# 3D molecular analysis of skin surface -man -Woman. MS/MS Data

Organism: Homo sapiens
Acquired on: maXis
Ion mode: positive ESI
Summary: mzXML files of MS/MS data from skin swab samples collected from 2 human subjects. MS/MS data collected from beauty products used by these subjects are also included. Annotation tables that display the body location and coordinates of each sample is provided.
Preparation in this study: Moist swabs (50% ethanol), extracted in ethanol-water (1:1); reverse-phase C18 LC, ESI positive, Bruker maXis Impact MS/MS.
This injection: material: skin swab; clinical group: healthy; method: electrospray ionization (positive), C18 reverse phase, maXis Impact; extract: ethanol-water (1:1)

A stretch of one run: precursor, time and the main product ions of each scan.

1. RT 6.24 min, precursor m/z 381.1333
# m/z  Rel. Int.
255.1282  1.00
282.9822  0.95
355.2104  0.86
371.1837  0.86
128.9895  0.83
308.3004  0.83
251.1357  0.78
379.2390  0.71
95.0858  0.63
364.2955  0.61

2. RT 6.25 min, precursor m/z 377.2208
# m/z  Rel. Int.
297.2391  1.00
303.0260  0.41
357.3064  0.38
339.6729  0.36
358.1984  0.35
298.2643  0.34
278.1822  0.33
298.2368  0.33
374.3496  0.33
299.2343  0.31

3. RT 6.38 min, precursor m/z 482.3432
# m/z  Rel. Int.
283.2639  1.00
284.2632  0.20
403.3615  0.19
424.4026  0.17
183.1355  0.17
375.2163  0.17
385.1807  0.17
223.1472  0.16
145.0223  0.16
341.3546  0.16

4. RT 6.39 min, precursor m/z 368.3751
# m/z  Rel. Int.
327.1985  1.00
366.1464  0.43
245.8966  0.35
125.1313  0.34
325.1605  0.29
187.0803  0.29
206.0927  0.28
149.1347  0.27
139.1469  0.25
112.8699  0.25

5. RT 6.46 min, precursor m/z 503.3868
# m/z  Rel. Int.
407.3418  1.00
385.2316  0.83
501.3023  0.76
152.1168  0.75
499.9617  0.72
496.7852  0.70
442.1623  0.62
485.3374  0.62
213.0441  0.61
421.1865  0.56

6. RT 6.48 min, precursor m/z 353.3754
# m/z  Rel. Int.
309.3275  1.00
351.2813  0.77
142.9400  0.52
294.0210  0.47
351.2531  0.47
155.1085  0.46
211.1861  0.46
242.8230  0.45
327.2162  0.43
167.1559  0.42

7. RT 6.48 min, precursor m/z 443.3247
# m/z  Rel. Int.
441.7705  1.00
333.0977  0.61
441.2658  0.58
220.9734  0.39
256.2799  0.39
135.0081  0.39
440.2493  0.39
214.1346  0.37
190.9102  0.36
382.0078  0.34

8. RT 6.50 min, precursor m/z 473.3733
# m/z  Rel. Int.
471.3449  1.00
316.2337  0.76
300.2438  0.74
133.0883  0.70
324.3329  0.70
471.2696  0.70
397.4469  0.65
283.0325  0.61
457.3612  0.61
377.3164  0.60

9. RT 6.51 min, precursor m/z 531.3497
# m/z  Rel. Int.
451.3661  1.00
177.1127  0.67
531.3574  0.58
529.3488  0.57
301.2757  0.42
283.2234  0.39
452.6663  0.39
528.1315  0.39
249.1497  0.35
515.9506  0.35

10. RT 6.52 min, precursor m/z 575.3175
# m/z  Rel. Int.
495.3910  1.00
573.4429  0.68
496.4038  0.66
573.3987  0.61
273.7029  0.58
222.1377  0.57
314.7455  0.56
275.0181  0.55
328.2036  0.54
395.6794  0.53

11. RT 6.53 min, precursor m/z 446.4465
# m/z  Rel. Int.
340.3664  1.00
427.3143  0.90
188.1052  0.89
444.3008  0.80
115.0858  0.77
365.1397  0.71
443.8898  0.71
197.1556  0.67
269.2012  0.67
383.2265  0.67

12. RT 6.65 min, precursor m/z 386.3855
# m/z  Rel. Int.
297.2762  1.00
330.1822  0.54
343.2251  0.53
370.2947  0.51
349.1977  0.42
299.2928  0.39
280.2672  0.38
205.1911  0.37
251.1294  0.37
294.0451  0.37

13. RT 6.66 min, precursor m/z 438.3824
# m/z  Rel. Int.
315.1784  1.00
199.1304  0.94
404.2759  0.94
279.2220  0.81
401.6913  0.80
214.1667  0.78
177.1104  0.77
147.0882  0.75
179.1509  0.72
420.3170  0.72

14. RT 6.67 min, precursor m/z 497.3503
# m/z  Rel. Int.
271.1628  1.00
495.3242  0.84
486.8203  0.75
494.8416  0.69
494.3074  0.58
243.1427  0.58
199.1332  0.53
462.2812  0.52
486.3188  0.49
331.2063  0.48

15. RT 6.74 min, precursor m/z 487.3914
# m/z  Rel. Int.
484.8159  1.00
485.2981  0.88
155.9947  0.86
144.0726  0.83
166.0875  0.83
485.7905  0.80
301.2170  0.78
255.1473  0.75
463.2404  0.75
191.1800  0.72

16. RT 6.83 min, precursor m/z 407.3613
# m/z  Rel. Int.
239.1495  1.00
133.0877  0.53
257.2484  0.24
331.1628  0.16
364.2119  0.16
167.0557  0.16
398.2645  0.15
265.0964  0.15
178.1182  0.15
281.2408  0.14

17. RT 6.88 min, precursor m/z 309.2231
# m/z  Rel. Int.
193.0750  1.00
307.2148  0.84
195.1128  0.83
276.3068  0.75
135.0462  0.70
256.1878  0.67
289.2026  0.66
84.9599  0.62
264.2775  0.58
237.2368  0.55

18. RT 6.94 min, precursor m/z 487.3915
# m/z  Rel. Int.
467.3220  1.00
480.1557  0.98
133.1012  0.90
420.5044  0.84
377.1344  0.80
109.1047  0.79
425.9698  0.74
317.7676  0.72
468.7471  0.70
399.3134  0.69

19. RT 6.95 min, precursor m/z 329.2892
# m/z  Rel. Int.
237.2199  1.00
238.2318  0.40
311.2563  0.36
207.0050  0.34
96.1112  0.34
219.2120  0.33
111.0799  0.32
239.1099  0.31
151.0949  0.30
135.1200  0.29

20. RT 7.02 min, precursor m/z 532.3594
# m/z  Rel. Int.
311.2946  1.00
530.3531  0.62
371.2516  0.54
102.0754  0.50
313.2470  0.49
378.2409  0.37
271.0493  0.36
155.0888  0.36
177.0707  0.35
530.4435  0.35

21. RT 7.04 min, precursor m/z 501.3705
# m/z  Rel. Int.
499.3743  1.00
498.3670  0.60
271.9382  0.56
108.9863  0.54
197.1305  0.53
263.2109  0.50
115.0774  0.49
293.1757  0.47
262.1724  0.46
480.7495  0.46

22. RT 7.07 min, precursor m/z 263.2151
# m/z  Rel. Int.
261.1315  1.00
109.1027  0.35
261.1712  0.35
241.1084  0.33
223.1028  0.32
149.1299  0.30
207.0911  0.30
213.1226  0.25

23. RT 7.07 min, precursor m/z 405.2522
# m/z  Rel. Int.
325.2731  1.00
326.2744  0.33
403.2778  0.21
327.2755  0.14
321.0934  0.11
225.7950  0.10
405.2547  0.09
149.9573  0.08
273.1041  0.08
402.3817  0.08

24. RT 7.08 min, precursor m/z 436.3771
# m/z  Rel. Int.
228.2025  1.00
227.2025  0.72
239.1808  0.43
423.7798  0.38
421.3640  0.38
149.0958  0.36
155.9425  0.35
239.1593  0.35
227.2295  0.33
377.3318  0.33

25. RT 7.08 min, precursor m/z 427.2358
# m/z  Rel. Int.
231.1066  1.00
386.1908  0.99
240.1328  0.85
364.2537  0.75
218.2016  0.68
165.1015  0.66
311.2921  0.66
425.2141  0.66
410.3001  0.65
425.0179  0.65

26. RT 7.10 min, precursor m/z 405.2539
# m/z  Rel. Int.
325.2706  1.00
326.2693  0.25
271.0688  0.21
402.3177  0.16
207.1397  0.15
168.0758  0.15
298.9830  0.15
285.9290  0.14
402.3855  0.14
199.9878  0.13

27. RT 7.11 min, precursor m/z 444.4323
# m/z  Rel. Int.
311.2926  1.00
312.3006  0.34
442.3817  0.16
353.7040  0.15
365.1731  0.15
312.3250  0.15
125.1001  0.15
372.1962  0.14
341.9356  0.14
225.2209  0.14

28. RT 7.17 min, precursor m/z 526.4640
# m/z  Rel. Int.
509.4023  1.00
465.3745  0.72
471.3220  0.63
322.1712  0.59
448.0461  0.57
524.3356  0.57
149.1518  0.55
104.1182  0.54
394.7695  0.53
409.2004  0.53

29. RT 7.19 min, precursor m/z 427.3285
# m/z  Rel. Int.
347.3145  1.00
151.0946  0.65
348.3224  0.34
311.2927  0.26
424.1035  0.18
227.0586  0.16
283.0894  0.14
384.1859  0.14
335.1620  0.14
220.1225  0.13

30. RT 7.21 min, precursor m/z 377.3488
# m/z  Rel. Int.
195.1233  1.00
283.1261  0.29
133.0944  0.27
134.0904  0.26
375.2310  0.26
193.8915  0.21
357.2799  0.19
318.2255  0.18
196.1256  0.17
159.1120  0.17

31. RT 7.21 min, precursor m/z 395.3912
# m/z  Rel. Int.
377.3221  1.00
378.3323  0.75
258.1727  0.74
86.0013  0.62
144.0868  0.61
392.7515  0.60
336.2740  0.58
159.1109  0.57
310.3162  0.57
356.7385  0.57

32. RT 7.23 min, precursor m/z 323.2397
# m/z  Rel. Int.
321.2412  1.00
285.2701  0.74
148.1183  0.66
243.2050  0.60
279.2588  0.51
91.0526  0.50
307.2742  0.46
111.0424  0.43
229.1295  0.39
222.1231  0.37

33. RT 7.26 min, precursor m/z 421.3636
# m/z  Rel. Int.
418.3206  1.00
419.2681  0.96
230.2122  0.93
339.2734  0.93
412.2335  0.87
383.3320  0.84
239.1656  0.82
401.3047  0.82
361.1613  0.75
378.3339  0.73

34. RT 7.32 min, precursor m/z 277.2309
# m/z  Rel. Int.
255.9904  1.00
271.1804  0.81
243.1242  0.66
127.0060  0.64
275.1139  0.58
195.9058  0.53
136.0610  0.48
151.1122  0.45
96.8541  0.16

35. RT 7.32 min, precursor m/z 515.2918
# m/z  Rel. Int.
513.3517  1.00
435.3728  0.94
436.3701  0.63
411.3288  0.58
261.1101  0.57
235.8136  0.51
237.8747  0.51
233.0743  0.49
512.3138  0.48
509.4351  0.48

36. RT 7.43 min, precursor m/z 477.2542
# m/z  Rel. Int.
162.1004  1.00
381.2732  0.86
475.3445  0.84
355.1277  0.83
354.2844  0.78
150.9653  0.76
133.0691  0.73
257.1791  0.73
313.1833  0.71
432.2151  0.71

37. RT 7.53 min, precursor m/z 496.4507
# m/z  Rel. Int.
479.3963  1.00
283.1739  0.26
480.3900  0.17
179.0328  0.16
329.3147  0.16
153.0976  0.15
494.2907  0.14
410.0740  0.13
494.3376  0.13
177.1158  0.12

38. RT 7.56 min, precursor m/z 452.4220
# m/z  Rel. Int.
435.3648  1.00
436.3632  0.40
339.9478  0.32
450.3122  0.31
195.1265  0.31
371.2141  0.27
415.2284  0.25
151.0947  0.24
271.0720  0.24
291.1855  0.23

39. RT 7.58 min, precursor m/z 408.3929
# m/z  Rel. Int.
391.3456  1.00
283.2199  0.27
348.3253  0.25
258.8158  0.21
134.9998  0.20
391.1480  0.20
177.1130  0.18
201.2562  0.18
133.0829  0.18
211.1544  0.18

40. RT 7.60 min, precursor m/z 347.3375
# m/z  Rel. Int.
286.1949  1.00
95.0838  0.89
163.0037  0.84
345.2393  0.84
124.9622  0.80
133.0829  0.75
151.0981  0.74
151.1807  0.74
314.2832  0.74
197.2366  0.69

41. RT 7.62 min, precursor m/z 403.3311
# m/z  Rel. Int.
171.1395  1.00
172.1404  0.19
163.1435  0.11
320.2344  0.08
348.8518  0.08
312.3000  0.07
242.0237  0.07
283.2587  0.07
302.2988  0.07
285.9492  0.07

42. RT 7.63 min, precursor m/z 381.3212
# m/z  Rel. Int.
339.1646  1.00
314.9962  0.87
345.7033  0.87
267.1513  0.83
322.1568  0.83
379.2670  0.83
251.2334  0.81
355.2666  0.81
379.1314  0.79
374.1878  0.77

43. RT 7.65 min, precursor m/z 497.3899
# m/z  Rel. Int.
381.2763  1.00
440.3248  0.42
439.3144  0.36
495.2617  0.34
382.2820  0.33
326.2596  0.32
495.5724  0.27
244.1740  0.27
494.3088  0.27
347.2554  0.25

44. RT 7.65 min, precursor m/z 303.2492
# m/z  Rel. Int.
231.0461  1.00
245.1171  0.95
301.0373  0.90
301.1190  0.90
181.1132  0.41

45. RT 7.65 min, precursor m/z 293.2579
# m/z  Rel. Int.
160.1345  1.00
161.1366  0.23
273.2203  0.18
291.1482  0.14
268.9368  0.11
83.9321  0.09
127.0957  0.09
291.1890  0.09
102.0914  0.09
291.2773  0.08

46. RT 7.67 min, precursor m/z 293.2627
# m/z  Rel. Int.
160.1352  1.00
117.9622  0.11
291.1925  0.09
163.0368  0.08
177.0760  0.08
199.1080  0.08
95.9923  0.08
123.1182  0.07
161.1381  0.07
99.0996  0.07

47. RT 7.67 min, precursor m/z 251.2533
# m/z  Rel. Int.
121.0317  1.00
232.9832  0.98
209.1093  0.94
249.1560  0.94
165.0862  0.87
135.1179  0.83
177.0733  0.83
232.0789  0.79
234.2394  0.73
139.0649  0.12

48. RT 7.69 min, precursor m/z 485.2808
# m/z  Rel. Int.
483.3788  1.00
142.9389  0.28
437.3899  0.18
443.9611  0.18
109.1131  0.17
482.8089  0.17
323.3725  0.17
457.1356  0.16
475.0981  0.16
482.2549  0.16

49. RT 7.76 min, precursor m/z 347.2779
# m/z  Rel. Int.
147.9873  1.00
283.1694  0.85
241.1265  0.72
325.3900  0.70
248.9703  0.69
291.8615  0.68
345.3183  0.65
197.1973  0.63
265.0897  0.63
215.7946  0.62

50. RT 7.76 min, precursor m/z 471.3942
# m/z  Rel. Int.
469.3898  1.00
440.6626  0.57
422.5062  0.56
439.7899  0.55
247.0179  0.54
469.2529  0.53
411.3403  0.52
247.2557  0.49
421.2554  0.49
283.1895  0.47

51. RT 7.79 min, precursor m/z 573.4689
# m/z  Rel. Int.
571.3734  1.00
570.7293  0.83
570.1254  0.81
230.1967  0.75
571.2429  0.71
570.3423  0.69
177.1181  0.68
433.2499  0.62
342.2705  0.60
354.3030  0.58

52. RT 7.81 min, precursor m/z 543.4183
# m/z  Rel. Int.
213.0758  1.00
177.0996  0.88
539.8339  0.86
307.8320  0.83
462.1866  0.83
149.8962  0.81
503.3173  0.81
95.0819  0.78
215.0849  0.78
356.2272  0.78

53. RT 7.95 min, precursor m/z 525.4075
# m/z  Rel. Int.
523.3606  1.00
150.1182  0.19
522.8943  0.18
225.0181  0.18
523.4177  0.18
161.9384  0.18
467.3827  0.17
504.3051  0.16
149.1615  0.16
428.2281  0.16

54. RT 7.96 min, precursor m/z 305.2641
# m/z  Rel. Int.
285.3069  1.00
123.0100  0.86
181.1106  0.83
260.1462  0.83
187.8078  0.12

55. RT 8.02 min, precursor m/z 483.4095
# m/z  Rel. Int.
481.3650  1.00
481.2560  0.22
481.8123  0.11
265.2554  0.10
321.1969  0.10
428.0965  0.10
444.1542  0.10
289.1620  0.09
359.2162  0.09
466.4970  0.09

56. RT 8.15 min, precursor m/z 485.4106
# m/z  Rel. Int.
482.3669  1.00
429.1467  0.84
344.4204  0.82
272.2068  0.75
439.2770  0.75
468.2691  0.73
458.9411  0.72
482.3299  0.72
141.0005  0.67
173.8677  0.67

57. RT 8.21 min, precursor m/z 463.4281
# m/z  Rel. Int.
239.1493  1.00
133.0854  0.39
292.1645  0.32
329.2500  0.32
313.3090  0.31
214.0329  0.31
195.1628  0.30
183.2137  0.27
89.0658  0.25
167.1741  0.25

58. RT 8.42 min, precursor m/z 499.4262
# m/z  Rel. Int.
497.3564  1.00
419.3752  0.83
496.3480  0.57
352.2574  0.55
430.2236  0.54
183.7879  0.50
328.6905  0.50
221.1571  0.47
383.8229  0.47
482.1729  0.46

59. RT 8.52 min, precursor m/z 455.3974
# m/z  Rel. Int.
393.3433  1.00
423.3579  0.77
111.0842  0.62
126.1149  0.54
188.0587  0.54
221.1126  0.54
220.1667  0.53
135.0045  0.52
219.8597  0.51
267.1774  0.49

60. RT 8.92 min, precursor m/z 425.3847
# m/z  Rel. Int.
110.8997  1.00
233.1989  0.96
306.0090  0.89
358.2022  0.84
270.9726  0.82
388.1039  0.80
218.9225  0.78
296.9906  0.78
150.9752  0.76
298.8179  0.76

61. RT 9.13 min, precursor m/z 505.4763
# m/z  Rel. Int.
313.3111  1.00
255.2705  0.87
233.1818  0.54
141.1631  0.52
197.2281  0.46
125.1381  0.38
459.2233  0.36
293.2128  0.34
371.3611  0.33
373.3649  0.33

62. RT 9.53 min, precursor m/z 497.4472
# m/z  Rel. Int.
226.9500  1.00
217.2033  0.30
495.3401  0.28
195.1127  0.28
298.0168  0.28
359.0463  0.25
216.9101  0.25
489.1897  0.25
458.9285  0.24
494.8487  0.23

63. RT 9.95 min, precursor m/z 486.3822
# m/z  Rel. Int.
213.0817  1.00
378.0703  0.96
320.1279  0.85
330.3122  0.83
223.0164  0.79
483.8739  0.77
392.9880  0.75
354.0223  0.72
315.1021  0.66
420.8836  0.64

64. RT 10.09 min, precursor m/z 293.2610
# m/z  Rel. Int.
160.1344  1.00
226.9477  0.22
273.2126  0.14
158.9640  0.14
202.0419  0.14
90.9766  0.11
122.9748  0.11
150.8970  0.10
187.1620  0.10
274.2168  0.09

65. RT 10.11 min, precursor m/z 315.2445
# m/z  Rel. Int.
313.2100  1.00
221.9894  0.66
235.8501  0.60
183.9362  0.19
192.0656  0.09

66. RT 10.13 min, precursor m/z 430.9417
# m/z  Rel. Int.
226.9519  1.00
158.9635  0.36
227.9622  0.36
226.9804  0.22
216.0846  0.17
365.1889  0.17
429.2091  0.17
192.0782  0.16
165.0198  0.16
228.9609  0.15

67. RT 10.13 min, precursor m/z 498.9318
# m/z  Rel. Int.
226.9523  1.00
362.9286  0.34
120.0115  0.19
465.3073  0.15
496.3247  0.15
497.2593  0.14
191.1443  0.14
496.5106  0.14
375.0895  0.14
181.9741  0.13
